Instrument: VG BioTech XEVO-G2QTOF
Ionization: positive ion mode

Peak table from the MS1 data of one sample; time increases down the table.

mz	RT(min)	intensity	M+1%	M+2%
281.174	5.63	1.5e3	-	-
149.132	5.63	1.9e3	-	-
643.379	5.63	1.0e3	-	-
585.217	5.63	7.1e2	-	-
329.195	5.63	5.9e2	32	-
121.101	5.63	5.6e2	-	-
439.281	5.63	8.1e2	-	-
1071.498	5.63	6.1e2	-	-
547.205	5.63	6.1e2	-	-
705.334	5.64	2.2e3	-	-
643.273	5.64	6.8e2	-	-
471.271	5.64	1.3e3	30	-
255.209	5.64	8.1e2	-	-
451.248	5.64	8.0e2	-	-
435.256	5.64	1.1e3	-	-
506.303	5.64	9.8e2	-	-
565.214	5.64	9.1e2	-	-
499.191	5.64	8.0e2	-	-
167.142	5.64	6.3e2	-	-
719.328	5.64	9.3e2	-	-
203.180	5.64	8.6e2	-	-
435.244	5.65	6.5e2	-	-
471.277	5.65	1.2e3	-	-
576.294	5.65	6.7e2	-	-
467.233	5.65	8.1e2	-	-
723.359	5.66	7.2e2	-	-
533.225	5.66	7.4e2	-	-
295.226	5.66	6.4e2	-	-
435.250	5.66	1.3e3	-	-
149.136	5.66	6.2e2	-	-
158.961	5.66	6.2e2	-	-
407.288	5.66	8.9e2	-	-
535.243	5.66	6.8e2	29	-
439.283	5.67	9.4e2	-	-
203.177	5.67	5.7e2	-	-
584.235	5.67	6.0e2	-	-
454.264	5.67	9.5e2	-	-
111.020	5.67	8.8e2	-	-
551.230	5.67	1.4e3	43	24
435.256	5.67	1.0e3	-	-
187.059	5.67	5.8e2	-	-
625.256	5.67	7.6e2	-	-
1235.572	5.67	6.3e2	-	-
594.311	5.68	1.2e3	-	-
548.316	5.68	1.3e3	-	-
407.293	5.68	1.2e3	-	-
188.201	5.68	7.7e2	-	-
535.235	5.68	6.5e2	-	-
467.314	5.68	5.9e2	-	-
1104.494	5.68	6.0e2	60	-
127.039	5.68	5.5e2	-	-
533.218	5.69	1.3e3	-	-
188.199	5.69	6.8e2	-	-
284.173	5.69	7.2e2	-	-
435.251	5.69	9.2e2	30	-
767.373	5.69	8.7e2	-	-
533.224	5.69	6.9e2	-	-
987.507	5.69	6.8e2	-	-
991.531	5.70	2.1e3	-	-
548.322	5.70	1.5e3	-	-
1103.485	5.70	1.2e3	46	-
971.507	5.70	9.9e2	25	-
520.291	5.70	8.6e2	-	-
171.096	5.70	5.9e2	-	-
991.547	5.70	1.3e3	47	-
705.345	5.70	7.0e2	-	-
549.215	5.70	6.5e2	-	-
973.534	5.70	1.1e3	64	27
1008.529	5.71	1.4e3	-	-
317.174	5.71	1.3e3	15	-
281.156	5.71	1.3e3	-	-
689.364	5.71	1.1e3	-	-
1169.475	5.71	9.5e2	-	-
425.303	5.71	8.5e2	-	-
265.158	5.71	8.5e2	-	-
531.195	5.71	6.6e2	-	-
971.524	5.71	6.2e2	50	-
703.341	5.71	1.2e3	-	-
1351.579	5.71	9.7e2	-	-
452.260	5.71	8.4e2	-	-
415.230	5.71	6.4e2	-	-
690.365	5.71	6.3e2	-	-
805.338	5.71	7.0e2	-	-
1169.452	5.71	6.2e2	-	-
973.502	5.71	5.8e2	60	-
487.284	5.71	5.8e2	-	-
449.231	5.71	2.1e3	36	-
1269.635	5.71	1.1e3	64	49
689.334	5.71	9.3e2	31	-
468.238	5.71	7.5e2	-	-
1103.493	5.71	7.4e2	-	-
992.531	5.71	6.0e2	-	-
1251.651	5.71	5.9e2	-	-
231.049	5.71	5.9e2	-	-
425.310	5.72	7.2e2	-	-
689.353	5.72	1.9e3	-	-
501.320	5.72	8.9e2	27	-
1270.655	5.72	8.6e2	-	-
749.370	5.72	7.9e2	-	-
709.382	5.72	7.5e2	23	-
